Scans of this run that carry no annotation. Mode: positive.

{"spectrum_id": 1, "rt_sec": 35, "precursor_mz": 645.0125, "mz_array": [204.9934, 231.0191, 340.0034, 394.7993, 413.0696, 427.0136, 444.0255, 447.1277, 467.9340, 493.0282, 531.0298, 533.5018, 619.9388, 645.0083], "intensity_array": [42, 40, 34, 36, 26, 74, 31, 27, 27, 42, 37, 34, 26, 100]}

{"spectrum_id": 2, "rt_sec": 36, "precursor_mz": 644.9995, "mz_array": [254.0861, 288.1190, 313.0146, 473.8647, 538.0379, 542.0437, 552.9972, 553.3560, 567.0239, 567.7351, 592.8931, 615.8015, 627.6615, 641.5088], "intensity_array": [43, 50, 56, 52, 67, 43, 44, 85, 48, 65, 80, 44, 67, 100]}

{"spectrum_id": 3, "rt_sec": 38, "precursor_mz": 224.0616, "mz_array": [119.0492, 125.0930, 126.0629, 136.9302, 148.0375, 162.0539, 177.0712, 178.0944, 181.9826, 200.9272, 200.9524, 201.9900, 206.0430, 212.0643], "intensity_array": [9, 19, 9, 7, 9, 100, 10, 19, 9, 8, 9, 8, 21, 9]}

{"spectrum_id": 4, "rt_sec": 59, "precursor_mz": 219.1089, "mz_array": [86.9542, 90.0576, 98.0249, 103.0741, 117.0375, 124.0799, 150.9153, 175.0677, 184.0943, 194.9395, 202.1070, 217.1018], "intensity_array": [21, 32, 56, 24, 34, 43, 26, 18, 39, 36, 53, 100]}

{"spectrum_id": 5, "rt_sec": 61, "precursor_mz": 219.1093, "mz_array": [90.0487, 98.0201, 137.9573, 144.9130, 144.9845, 152.0479, 161.0141, 184.0986, 186.9285, 194.9401, 202.1144, 208.9216, 217.1056, 219.1097], "intensity_array": [25, 33, 31, 28, 49, 49, 19, 30, 23, 63, 53, 31, 100, 89]}

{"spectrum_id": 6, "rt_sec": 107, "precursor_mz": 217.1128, "mz_array": [91.0561, 128.9887, 131.9640, 174.9918, 186.9279, 210.9633], "intensity_array": [61, 73, 86, 100, 36, 73]}

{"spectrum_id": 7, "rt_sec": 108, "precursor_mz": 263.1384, "mz_array": [198.0109, 200.1752, 225.8868, 229.0210, 229.1343, 236.9858, 237.9438, 245.1218, 261.1342, 263.1377], "intensity_array": [8, 5, 7, 9, 8, 11, 10, 7, 100, 21]}

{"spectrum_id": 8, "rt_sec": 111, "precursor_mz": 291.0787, "mz_array": [145.0180, 158.9693, 170.9407, 184.0720, 200.9757, 218.9055, 230.0484, 232.0676, 232.9808, 248.0292, 267.9485, 273.8764, 289.0879, 291.0785], "intensity_array": [9, 9, 9, 9, 8, 8, 7, 7, 14, 8, 9, 7, 100, 85]}

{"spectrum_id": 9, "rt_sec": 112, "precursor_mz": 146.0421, "mz_array": [113.0358, 117.0384, 122.0161, 124.0281, 126.0417, 132.9517, 133.0355, 146.0427], "intensity_array": [16, 7, 13, 7, 9, 8, 19, 100]}

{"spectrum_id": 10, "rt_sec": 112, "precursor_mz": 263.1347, "mz_array": [261.1320, 263.1345], "intensity_array": [100, 32]}

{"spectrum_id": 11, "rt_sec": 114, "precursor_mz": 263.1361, "mz_array": [240.0155, 252.9366, 261.0996, 261.1317, 263.1356], "intensity_array": [3, 3, 5, 100, 29]}

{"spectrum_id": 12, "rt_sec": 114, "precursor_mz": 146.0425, "mz_array": [104.0299, 113.0361, 118.0665, 126.0430, 133.0148, 133.0326, 133.1273, 146.0403], "intensity_array": [9, 18, 8, 40, 8, 36, 11, 100]}

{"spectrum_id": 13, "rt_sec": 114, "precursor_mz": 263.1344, "mz_array": [156.0640, 261.0438, 261.1300, 263.1362], "intensity_array": [3, 4, 100, 26]}

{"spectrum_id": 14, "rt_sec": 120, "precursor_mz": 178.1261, "mz_array": [119.0490, 135.9281, 143.0457, 150.0116, 151.1106], "intensity_array": [100, 42, 95, 46, 81]}

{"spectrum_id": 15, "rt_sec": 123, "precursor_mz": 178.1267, "mz_array": [161.0140], "intensity_array": [100]}

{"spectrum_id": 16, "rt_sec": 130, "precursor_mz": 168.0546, "mz_array": [80.9451, 93.0347, 108.0673, 117.0375, 124.9895, 125.9853, 127.0447, 133.0391, 139.0490, 143.9968, 146.0418, 160.9957, 163.0289, 168.0546], "intensity_array": [4, 4, 5, 4, 5, 5, 6, 7, 9, 8, 8, 5, 9, 100]}

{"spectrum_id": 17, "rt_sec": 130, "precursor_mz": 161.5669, "mz_array": [100.9915, 104.0357, 106.0351, 113.0362, 117.0342, 126.0444, 128.9287, 129.0650, 130.1474, 139.0528, 145.0182, 148.0573, 153.9642, 160.0323], "intensity_array": [12, 12, 10, 22, 9, 21, 6, 9, 16, 100, 28, 18, 15, 15]}

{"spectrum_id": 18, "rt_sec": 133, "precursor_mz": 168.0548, "mz_array": [86.9774, 100.9905, 110.0692, 117.0400, 126.0443, 133.0317, 135.0504, 139.0520, 144.0024, 145.0164, 146.0404, 148.0564, 151.0419, 168.0552], "intensity_array": [3, 3, 3, 3, 11, 5, 4, 19, 3, 4, 5, 11, 4, 100]}

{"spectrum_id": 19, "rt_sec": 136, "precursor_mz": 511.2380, "mz_array": [146.0678, 154.0879, 172.0766, 222.1039, 276.0997, 307.9597, 346.0431, 349.1791, 407.8468, 429.0171, 444.1684, 493.2519, 509.1593, 511.2415], "intensity_array": [10, 9, 7, 10, 7, 9, 8, 28, 7, 9, 8, 7, 49, 100]}

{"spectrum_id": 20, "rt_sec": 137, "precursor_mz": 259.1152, "mz_array": [98.0981, 98.9839, 167.9312, 230.2255, 235.0558, 235.0867, 259.1171], "intensity_array": [8, 7, 5, 7, 13, 17, 100]}

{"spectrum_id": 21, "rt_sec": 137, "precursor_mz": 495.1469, "mz_array": [151.0391, 188.9191, 198.1142, 229.0944, 232.0878, 265.1121, 282.1953, 283.1096, 287.1394, 375.1966, 382.1490, 478.4276, 493.1673, 495.1488], "intensity_array": [5, 4, 4, 4, 4, 3, 4, 4, 5, 24, 4, 4, 6, 100]}

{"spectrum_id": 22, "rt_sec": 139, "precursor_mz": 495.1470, "mz_array": [183.0753, 195.0659, 239.0821, 252.9754, 262.0497, 287.1435, 341.3333, 343.1434, 372.1714, 375.1973, 392.2126, 403.0933, 449.4142, 495.1495], "intensity_array": [4, 4, 5, 4, 5, 4, 3, 3, 3, 11, 3, 4, 3, 100]}

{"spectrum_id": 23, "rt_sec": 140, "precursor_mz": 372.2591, "mz_array": [89.0612, 90.0611, 133.0861, 147.0704, 177.1157, 298.7465, 312.1072, 327.2009, 328.2040, 338.4147, 348.0151, 352.1638, 353.1617, 372.2600], "intensity_array": [31, 12, 19, 11, 20, 15, 11, 100, 22, 13, 11, 22, 11, 88]}

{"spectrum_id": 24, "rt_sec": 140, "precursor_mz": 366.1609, "mz_array": [84.9644, 183.0800, 189.0605, 198.0640, 259.0893, 279.1393, 287.0027, 306.1657, 329.9159, 343.9740, 363.1607, 363.7898, 364.1636, 366.1622], "intensity_array": [9, 9, 7, 8, 8, 7, 8, 16, 8, 7, 13, 8, 71, 100]}

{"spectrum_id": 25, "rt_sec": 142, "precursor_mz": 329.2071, "mz_array": [89.0596, 90.0633, 107.0680, 133.0859, 134.0889, 177.1121, 178.1171, 221.1394, 239.1474, 283.1740, 327.2010, 329.2049], "intensity_array": [99, 6, 3, 100, 7, 38, 5, 8, 6, 8, 94, 4]}

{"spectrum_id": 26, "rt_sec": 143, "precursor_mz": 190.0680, "mz_array": [126.0440, 134.1034, 138.0577, 139.0510, 145.0191, 148.0585, 152.0646, 161.0647, 168.0524, 176.0480, 177.0442, 181.0544, 188.1898, 190.0681], "intensity_array": [11, 2, 3, 18, 3, 12, 3, 21, 4, 2, 3, 3, 2, 100]}

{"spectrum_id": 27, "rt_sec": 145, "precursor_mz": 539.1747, "mz_array": [142.9403, 237.0759, 239.0815, 247.1245, 249.0496, 375.1957, 378.1494, 419.2260, 420.2293, 437.2272, 481.2302, 493.5040, 537.2213, 539.1740], "intensity_array": [2, 3, 4, 1, 2, 2, 2, 11, 2, 2, 1, 1, 2, 100]}

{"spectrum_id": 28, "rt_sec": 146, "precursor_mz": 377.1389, "mz_array": [132.0742, 168.0737, 189.0469, 191.0278, 200.1041, 261.1317, 297.0649, 308.9750, 319.1369, 320.1448, 331.1389, 355.0853, 375.1921, 377.1413], "intensity_array": [1, 1, 1, 1, 1, 1, 1, 1, 12, 1, 2, 1, 1, 100]}

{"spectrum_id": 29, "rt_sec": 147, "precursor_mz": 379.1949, "mz_array": [123.1187, 133.9695, 156.9941, 180.0962, 209.0272, 215.0712, 319.1338, 331.9485, 348.1819, 357.1847, 376.6606, 377.0392, 377.1423, 379.1944], "intensity_array": [4, 4, 4, 4, 3, 3, 28, 3, 3, 4, 4, 4, 100, 45]}

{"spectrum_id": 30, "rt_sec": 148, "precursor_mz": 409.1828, "mz_array": [182.0558, 235.0911, 278.1547, 288.9729, 317.0730, 337.1447, 347.0127, 348.1468, 368.1035, 380.7544, 390.0964, 407.1265, 407.1880, 409.1823], "intensity_array": [1, 1, 2, 2, 1, 1, 2, 1, 1, 2, 1, 2, 18, 100]}

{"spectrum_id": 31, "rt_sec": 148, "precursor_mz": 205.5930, "mz_array": [135.0576, 139.0525, 143.0033, 145.0155, 160.0659, 161.0659, 163.0285, 164.0319, 181.0413, 182.0175, 183.0781, 187.1491, 189.0425, 204.0237], "intensity_array": [10, 22, 7, 15, 7, 92, 9, 6, 8, 9, 100, 5, 7, 6]}

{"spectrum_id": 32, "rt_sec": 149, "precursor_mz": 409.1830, "mz_array": [349.1839, 407.1890, 409.1846], "intensity_array": [9, 100, 27]}

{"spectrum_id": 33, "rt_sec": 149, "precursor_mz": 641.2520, "mz_array": [89.0596, 133.0857, 156.0111, 177.1136, 271.0316, 371.2279, 372.2295], "intensity_array": [12, 19, 12, 9, 11, 100, 13]}

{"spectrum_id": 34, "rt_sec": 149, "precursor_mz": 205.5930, "mz_array": [100.9902, 101.9947, 126.0444, 139.0549, 145.0154, 146.0239, 161.0654, 163.0285, 164.0006, 181.0355, 183.0784, 184.0811, 189.0427, 202.1481], "intensity_array": [7, 6, 13, 21, 22, 6, 100, 32, 6, 12, 99, 8, 15, 6]}

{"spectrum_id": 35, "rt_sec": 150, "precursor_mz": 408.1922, "mz_array": [349.1832, 350.1861, 408.1920], "intensity_array": [60, 9, 100]}

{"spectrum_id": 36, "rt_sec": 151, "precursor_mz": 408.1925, "mz_array": [349.1830, 350.1852, 408.1923], "intensity_array": [51, 8, 100]}

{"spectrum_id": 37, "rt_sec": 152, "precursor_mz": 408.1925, "mz_array": [349.1836, 350.1870, 408.1920], "intensity_array": [48, 6, 100]}

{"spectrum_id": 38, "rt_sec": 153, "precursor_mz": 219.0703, "mz_array": [126.0284, 126.0437, 139.0535, 151.0300, 154.0314, 155.0462, 159.0452, 161.0663, 162.0685, 168.0569, 175.9997, 181.0620, 190.0696, 219.0707], "intensity_array": [4, 5, 4, 4, 5, 4, 8, 26, 4, 16, 4, 10, 29, 100]}

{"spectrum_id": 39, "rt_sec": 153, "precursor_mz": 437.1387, "mz_array": [113.0581, 141.9600, 151.0574, 163.0295, 207.0541, 233.0702, 234.9208, 254.0343, 283.1079, 291.1190, 379.1263, 392.1544, 435.2172, 437.1385], "intensity_array": [3, 4, 4, 3, 5, 5, 4, 4, 4, 3, 12, 5, 11, 100]}

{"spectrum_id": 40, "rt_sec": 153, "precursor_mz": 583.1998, "mz_array": [277.0996, 283.1039, 320.0966, 415.1994, 463.2492, 479.4722, 481.2776, 483.2246, 486.5201, 574.1054, 580.1776, 580.2524, 581.2126, 583.2010], "intensity_array": [5, 6, 5, 5, 12, 4, 6, 5, 6, 5, 6, 5, 4, 100]}

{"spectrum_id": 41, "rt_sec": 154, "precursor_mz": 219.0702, "mz_array": [106.0671, 139.0536, 140.0279, 151.0260, 155.0462, 161.0608, 176.0626, 181.0664, 187.9327, 189.0490, 190.0655, 201.0964, 207.0554, 219.0730], "intensity_array": [9, 13, 9, 7, 9, 17, 8, 8, 9, 8, 8, 10, 8, 100]}

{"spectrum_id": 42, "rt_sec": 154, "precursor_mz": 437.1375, "mz_array": [189.0519, 207.0539, 227.1230, 241.0451, 297.0695, 317.1193, 348.1786, 349.1877, 375.1629, 379.1187, 379.1958, 435.1841, 435.2185, 437.1363], "intensity_array": [5, 6, 5, 5, 6, 5, 4, 9, 8, 6, 5, 6, 25, 100]}

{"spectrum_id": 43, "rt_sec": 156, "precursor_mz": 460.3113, "mz_array": [89.0610, 133.0884, 134.0897, 177.1160, 178.1110, 242.0864, 252.0804, 338.0332, 379.0857, 395.0363, 415.2531, 425.2931, 439.2266, 460.3113], "intensity_array": [12, 21, 7, 10, 3, 4, 7, 4, 5, 4, 56, 4, 5, 100]}

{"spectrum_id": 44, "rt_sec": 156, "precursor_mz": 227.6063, "mz_array": [133.0907, 139.0531, 143.0031, 145.0171, 145.9825, 148.0538, 161.0657, 163.0297, 181.0407, 183.0801, 189.0453, 205.0908, 207.0544, 225.0610], "intensity_array": [5, 15, 5, 33, 6, 9, 53, 28, 5, 66, 31, 100, 43, 6]}

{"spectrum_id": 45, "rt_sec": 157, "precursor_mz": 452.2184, "mz_array": [393.2092, 394.2115, 452.2182], "intensity_array": [50, 9, 100]}

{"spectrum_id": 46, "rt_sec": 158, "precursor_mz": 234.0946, "mz_array": [107.9111, 126.0435, 139.0503, 146.0405, 152.0624, 155.0464, 160.0448, 161.0664, 168.0523, 183.0795, 189.0426, 205.0923, 207.0521, 234.0933], "intensity_array": [6, 6, 13, 5, 6, 7, 5, 26, 8, 18, 6, 25, 5, 100]}

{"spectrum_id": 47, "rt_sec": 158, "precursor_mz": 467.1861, "mz_array": [349.1822, 407.1876, 408.1953, 465.1953, 467.1872], "intensity_array": [5, 17, 4, 100, 36]}

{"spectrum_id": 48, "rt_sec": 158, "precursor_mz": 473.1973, "mz_array": [86.0594, 89.0555, 165.0514, 189.0595, 195.0488, 239.1498, 265.1019, 396.0751, 405.2155, 415.2581, 429.2274, 453.1820, 470.1846, 473.1966], "intensity_array": [1, 1, 2, 1, 1, 1, 1, 1, 1, 2, 2, 1, 2, 100]}

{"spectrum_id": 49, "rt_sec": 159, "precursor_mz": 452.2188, "mz_array": [393.2087, 394.2151, 395.2147, 452.2185], "intensity_array": [52, 9, 3, 100]}

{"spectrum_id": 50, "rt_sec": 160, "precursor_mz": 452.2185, "mz_array": [393.2094, 394.2130, 452.2187], "intensity_array": [53, 9, 100]}

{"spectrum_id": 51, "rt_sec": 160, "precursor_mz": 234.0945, "mz_array": [103.0319, 139.0556, 149.0221, 151.0550, 161.0649, 171.0990, 174.0721, 177.0403, 181.0647, 191.0701, 195.0589, 205.0925, 210.9475, 234.0922], "intensity_array": [12, 13, 10, 12, 23, 13, 15, 9, 11, 12, 10, 29, 9, 100]}

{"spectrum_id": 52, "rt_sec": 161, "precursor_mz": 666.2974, "mz_array": [89.0618, 198.0770, 323.0137, 427.0397, 503.3108, 505.3203, 551.3104, 566.3403, 569.3153, 570.3163, 571.3127, 622.0158, 663.2799, 664.1859], "intensity_array": [11, 5, 5, 7, 26, 6, 7, 6, 100, 33, 5, 8, 6, 7]}

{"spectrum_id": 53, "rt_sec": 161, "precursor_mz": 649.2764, "mz_array": [216.0009, 274.1147, 349.1512, 422.1223, 423.1480, 431.0744, 434.4994, 444.1236, 447.1010, 492.2294, 523.2072, 569.2129, 569.3146, 570.3249], "intensity_array": [11, 11, 10, 9, 11, 10, 11, 9, 10, 13, 13, 15, 100, 26]}

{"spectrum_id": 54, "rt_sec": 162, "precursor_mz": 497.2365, "mz_array": [115.9619, 183.0395, 197.0805, 249.1203, 342.0006, 348.9025, 365.1502, 433.4718, 439.1370, 455.9795, 483.4341, 495.2415, 495.2963, 497.2340], "intensity_array": [1, 1, 1, 1, 1, 1, 1, 1, 1, 1, 1, 5, 3, 100]}

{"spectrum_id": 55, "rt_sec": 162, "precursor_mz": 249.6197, "mz_array": [139.0511, 145.0183, 161.0667, 163.0284, 181.0387, 182.0665, 183.0778, 189.0436, 196.0883, 205.0907, 207.0553, 225.0697, 227.1044, 233.0694], "intensity_array": [27, 29, 26, 23, 9, 10, 40, 31, 11, 66, 68, 9, 100, 48]}

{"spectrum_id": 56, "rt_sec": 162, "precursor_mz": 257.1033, "mz_array": [103.0766, 138.0329, 145.0165, 147.0399, 156.0472, 160.0470, 178.9977, 181.0643, 183.0662, 190.0718, 204.0743, 205.0179, 249.0436, 257.1054], "intensity_array": [6, 27, 5, 16, 5, 17, 10, 6, 7, 6, 20, 22, 6, 100]}

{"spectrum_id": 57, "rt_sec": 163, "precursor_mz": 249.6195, "mz_array": [139.0511, 145.0176, 161.0654, 163.0269, 181.0375, 183.0786, 184.0862, 189.0432, 196.0869, 205.0920, 207.0545, 218.1023, 227.1046, 233.0695], "intensity_array": [19, 39, 65, 22, 10, 24, 7, 36, 15, 51, 37, 15, 100, 46]}

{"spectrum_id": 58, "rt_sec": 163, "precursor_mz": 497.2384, "mz_array": [437.2350, 495.2417, 497.2398], "intensity_array": [12, 100, 10]}

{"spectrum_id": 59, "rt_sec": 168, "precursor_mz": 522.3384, "mz_array": [87.0444, 89.0599, 133.0860, 177.1123, 221.1380, 265.1648, 309.1904, 459.2795, 503.3062, 504.3096, 505.3130, 520.3326, 522.3381], "intensity_array": [3, 47, 45, 20, 7, 4, 3, 3, 100, 21, 5, 93, 5]}

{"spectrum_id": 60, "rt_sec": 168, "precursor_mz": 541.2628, "mz_array": [86.0968, 177.1144, 200.1529, 217.0214, 240.0891, 249.0525, 250.0652, 285.0479, 361.0556, 457.0387, 493.1525, 511.3666, 539.2731, 541.2613], "intensity_array": [1, 1, 1, 1, 1, 1, 1, 1, 1, 1, 1, 1, 6, 100]}

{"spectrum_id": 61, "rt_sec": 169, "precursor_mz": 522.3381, "mz_array": [89.0599, 133.0862, 177.1123, 221.1389, 265.1647, 271.1312, 309.1905, 459.2795, 503.3061, 504.3091, 505.3116, 520.3325, 522.3370], "intensity_array": [41, 46, 23, 7, 4, 3, 4, 4, 100, 22, 6, 95, 4]}

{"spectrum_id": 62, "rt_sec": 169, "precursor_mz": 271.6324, "mz_array": [89.0593, 145.0180, 161.0667, 163.0302, 174.0724, 189.0443, 205.0926, 207.0521, 218.0973, 227.1034, 233.0700, 234.0712, 249.1187, 251.0808], "intensity_array": [13, 13, 22, 19, 9, 24, 16, 28, 10, 28, 39, 9, 100, 37]}

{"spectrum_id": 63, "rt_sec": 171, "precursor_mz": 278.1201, "mz_array": [146.0424, 155.0430, 161.0648, 163.0305, 174.0729, 181.0591, 183.0774, 189.0478, 203.0744, 205.0893, 207.0532, 218.0953, 227.1039, 278.1204], "intensity_array": [4, 6, 6, 5, 8, 11, 12, 4, 4, 7, 5, 4, 4, 100]}

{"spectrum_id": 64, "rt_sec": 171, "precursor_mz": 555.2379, "mz_array": [437.2370, 495.2411, 553.2474, 555.2408], "intensity_array": [4, 12, 100, 22]}

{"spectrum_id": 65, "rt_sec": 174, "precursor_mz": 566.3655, "mz_array": [87.0443, 89.0600, 133.0862, 177.1120, 221.1388, 547.3335, 548.3364, 549.3380, 564.3594, 566.3661], "intensity_array": [3, 29, 32, 14, 4, 70, 16, 4, 100, 6]}

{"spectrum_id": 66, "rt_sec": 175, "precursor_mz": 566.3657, "mz_array": [89.0598, 133.0858, 177.1121, 221.1390, 547.3334, 548.3358, 549.3370, 564.3594, 566.3658], "intensity_array": [31, 28, 12, 4, 62, 17, 4, 100, 6]}

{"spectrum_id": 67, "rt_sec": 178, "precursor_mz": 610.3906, "mz_array": [89.0598, 133.0861, 177.1120, 221.1378, 591.3593, 592.3619, 608.3860, 610.3920], "intensity_array": [24, 29, 13, 3, 49, 12, 100, 7]}

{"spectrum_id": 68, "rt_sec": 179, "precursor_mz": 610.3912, "mz_array": [89.0599, 133.0861, 177.1127, 221.1406, 591.3579, 592.3646, 593.3624, 608.3853, 610.3892], "intensity_array": [27, 26, 13, 3, 45, 13, 4, 100, 7]}

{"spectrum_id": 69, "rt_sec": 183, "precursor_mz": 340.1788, "mz_array": [89.0594, 90.0625, 133.0853, 134.0872, 144.0773, 166.0896, 188.1044, 193.0635, 337.1583, 337.6712, 338.1749, 340.1784], "intensity_array": [2, 1, 2, 1, 1, 1, 1, 1, 1, 1, 2, 100]}

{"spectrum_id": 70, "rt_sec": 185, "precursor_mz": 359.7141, "mz_array": [80.0555, 89.0592, 133.0878, 144.0769, 166.0908, 177.1109, 188.1029, 189.0439, 210.1178, 232.1297, 251.0802, 337.1693, 351.1992, 351.7042], "intensity_array": [15, 100, 69, 60, 80, 31, 65, 14, 34, 25, 15, 19, 46, 14]}

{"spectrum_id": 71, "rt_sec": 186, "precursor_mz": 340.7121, "mz_array": [80.0551, 87.0438, 89.0595, 90.0626, 102.0676, 111.0731, 124.0812, 133.0860, 146.0948, 155.1009, 168.1071, 177.1123, 199.1273, 221.1376], "intensity_array": [17, 5, 100, 5, 32, 5, 26, 78, 10, 21, 4, 41, 8, 8]}

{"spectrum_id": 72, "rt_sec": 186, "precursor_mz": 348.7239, "mz_array": [80.0536, 89.0600, 102.0686, 124.0810, 133.0862, 144.0779, 155.0991, 166.0911, 177.1119, 188.1066, 199.1263, 221.1392, 340.2084, 347.1715], "intensity_array": [6, 100, 9, 11, 66, 17, 27, 10, 46, 8, 10, 16, 13, 9]}

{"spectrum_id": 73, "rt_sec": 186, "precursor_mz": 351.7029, "mz_array": [89.0597, 90.0619, 133.0851, 144.0767, 166.0900, 173.0781, 175.0954, 177.1128, 188.1050, 210.1177, 221.1378, 232.1262, 261.1330, 265.1636], "intensity_array": [100, 5, 67, 67, 35, 4, 5, 25, 28, 16, 9, 6, 4, 5]}

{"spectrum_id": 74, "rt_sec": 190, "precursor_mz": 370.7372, "mz_array": [80.0554, 89.0598, 102.0681, 124.0809, 133.0861, 144.0775, 146.0943, 155.0997, 166.0899, 177.1116, 188.1062, 199.1249, 221.1377, 369.1805], "intensity_array": [8, 100, 11, 9, 83, 10, 16, 19, 13, 40, 7, 12, 16, 11]}

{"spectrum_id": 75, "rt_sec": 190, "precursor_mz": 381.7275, "mz_array": [89.0594, 133.0852, 144.0775, 166.0900, 177.1125, 188.1032, 189.0455, 210.1162, 221.1387, 232.1311, 254.1419, 362.2261, 373.2152, 373.7152], "intensity_array": [100, 69, 26, 38, 35, 43, 9, 29, 12, 16, 9, 7, 44, 11]}

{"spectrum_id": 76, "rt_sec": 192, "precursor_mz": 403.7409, "mz_array": [89.0599, 133.0862, 144.0786, 155.0987, 166.0909, 177.1115, 188.1039, 199.1269, 210.1162, 221.1367, 232.1294, 254.1424, 384.2401, 395.2267], "intensity_array": [100, 71, 25, 12, 23, 43, 43, 13, 34, 18, 25, 17, 13, 43]}

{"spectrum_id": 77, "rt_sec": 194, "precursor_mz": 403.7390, "mz_array": [89.0592, 133.0861, 146.0952, 155.1003, 166.0906, 173.0810, 177.1133, 188.1032, 199.1263, 210.1172, 221.1378, 232.1297, 254.1431, 395.2258], "intensity_array": [100, 84, 17, 39, 46, 12, 38, 31, 18, 19, 26, 21, 15, 42]}

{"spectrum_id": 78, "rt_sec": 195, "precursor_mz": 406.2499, "mz_array": [80.0542, 89.0597, 90.0618, 102.0679, 124.0817, 131.0695, 133.0858, 146.0942, 155.1001, 177.1121, 178.1145, 199.1262, 221.1409, 403.7129], "intensity_array": [16, 96, 7, 13, 16, 5, 100, 9, 30, 39, 5, 17, 16, 5]}

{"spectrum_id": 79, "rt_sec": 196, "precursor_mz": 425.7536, "mz_array": [89.0594, 133.0853, 144.0768, 166.0899, 177.1124, 188.1037, 199.1241, 210.1181, 221.1397, 232.1292, 254.1431, 406.2541, 417.2392, 417.7469], "intensity_array": [100, 65, 27, 44, 49, 43, 14, 19, 29, 28, 22, 26, 60, 25]}

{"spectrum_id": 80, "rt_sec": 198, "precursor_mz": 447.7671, "mz_array": [89.0597, 133.0850, 144.0776, 166.0907, 177.1120, 188.1029, 210.1174, 221.1397, 232.1298, 243.1550, 254.1430, 428.2644, 439.2532, 439.7533], "intensity_array": [100, 74, 34, 44, 45, 38, 15, 13, 18, 13, 20, 19, 54, 27]}

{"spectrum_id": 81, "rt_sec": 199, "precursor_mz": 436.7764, "mz_array": [87.0452, 89.0596, 133.0862, 144.0775, 155.0987, 166.0911, 177.1119, 188.1047, 199.1260, 210.1163, 221.1406, 243.1535, 428.2654, 435.2245], "intensity_array": [9, 100, 93, 9, 14, 13, 47, 13, 14, 12, 17, 10, 13, 21]}

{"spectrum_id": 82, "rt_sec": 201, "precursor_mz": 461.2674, "mz_array": [87.0452, 89.0597, 133.0859, 144.0769, 155.0981, 166.0909, 177.1118, 188.1042, 199.1261, 210.1167, 221.1384, 243.1511, 254.1433, 450.2793], "intensity_array": [12, 100, 81, 15, 11, 27, 51, 41, 21, 20, 29, 8, 13, 13]}

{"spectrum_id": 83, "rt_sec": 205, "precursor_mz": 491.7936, "mz_array": [89.0598, 103.0404, 133.0851, 144.0785, 155.0995, 166.0883, 177.1112, 188.1036, 210.1177, 221.1363, 232.1302, 472.2892, 483.2810, 483.7848], "intensity_array": [100, 11, 63, 20, 15, 23, 37, 17, 29, 15, 24, 14, 37, 24]}

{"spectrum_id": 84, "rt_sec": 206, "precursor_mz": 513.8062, "mz_array": [89.0598, 133.0860, 166.0916, 177.1121, 188.1022, 210.1170, 221.1375, 232.1312, 254.1454, 494.3057, 505.2952, 505.7964, 506.2929, 513.8039], "intensity_array": [100, 97, 41, 67, 24, 31, 31, 31, 25, 23, 95, 39, 15, 38]}

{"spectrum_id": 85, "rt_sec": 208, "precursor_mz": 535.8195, "mz_array": [89.0593, 133.0860, 144.0778, 166.0916, 177.1130, 188.1051, 210.1153, 221.1391, 232.1319, 524.8279, 525.3292, 527.3077, 527.8080, 535.8199], "intensity_array": [58, 93, 19, 38, 47, 26, 25, 32, 22, 32, 25, 100, 57, 69]}

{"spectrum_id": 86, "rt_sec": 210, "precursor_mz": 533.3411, "mz_array": [89.0605, 103.0379, 133.0854, 177.1126, 193.0497, 210.1172, 221.1396, 232.1296, 254.1493, 261.1301, 524.8297, 527.3080, 527.8047, 533.3478], "intensity_array": [38, 19, 100, 45, 24, 35, 17, 19, 36, 16, 27, 71, 22, 18]}

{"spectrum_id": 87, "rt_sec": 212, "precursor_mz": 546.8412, "mz_array": [87.0414, 89.0599, 124.0825, 131.0685, 133.0853, 147.0684, 177.1124, 199.1261, 210.1161, 221.1369, 232.1395, 265.1646, 545.2847, 546.8438], "intensity_array": [11, 52, 16, 9, 100, 8, 63, 15, 17, 32, 9, 13, 48, 12]}

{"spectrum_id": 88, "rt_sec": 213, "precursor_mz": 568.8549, "mz_array": [89.0591, 102.0677, 133.0856, 144.0773, 166.0909, 177.1120, 188.1058, 199.1261, 210.1149, 221.1395, 232.1298, 243.1508, 287.1760, 567.3016], "intensity_array": [95, 11, 100, 12, 15, 35, 13, 10, 12, 23, 9, 16, 9, 41]}

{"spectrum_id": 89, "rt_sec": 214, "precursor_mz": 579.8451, "mz_array": [89.0601, 133.0850, 155.1024, 177.1121, 210.1162, 221.1391, 232.1282, 243.1559, 254.1451, 568.8519, 569.3589, 571.3367, 571.8347, 579.8447], "intensity_array": [93, 100, 18, 63, 32, 26, 18, 24, 21, 27, 32, 59, 35, 73]}

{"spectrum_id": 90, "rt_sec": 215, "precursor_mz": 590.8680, "mz_array": [87.0443, 89.0587, 133.0848, 134.0929, 144.0781, 166.0905, 175.0958, 177.1125, 210.1171, 221.1398, 276.1539, 582.3660, 589.3127, 590.8651], "intensity_array": [15, 100, 89, 14, 28, 19, 16, 76, 14, 47, 22, 17, 52, 29]}

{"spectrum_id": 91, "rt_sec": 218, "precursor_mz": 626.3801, "mz_array": [80.0553, 89.0603, 133.0855, 155.0993, 166.0896, 177.1121, 199.1256, 221.1378, 243.1532, 265.1649, 623.0319, 623.8765, 624.0309, 624.3705], "intensity_array": [10, 51, 70, 11, 8, 62, 19, 29, 14, 24, 100, 29, 26, 25]}

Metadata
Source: Homo sapiens
Instrument: maXis impact HD
Study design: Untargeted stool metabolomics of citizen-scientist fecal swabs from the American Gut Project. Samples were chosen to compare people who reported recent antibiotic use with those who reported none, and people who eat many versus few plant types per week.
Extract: 90% ethanol-water
Method: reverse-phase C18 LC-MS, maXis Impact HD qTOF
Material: stool (fecal swab)
Data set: American Gut Phase 1 - Metabolomics
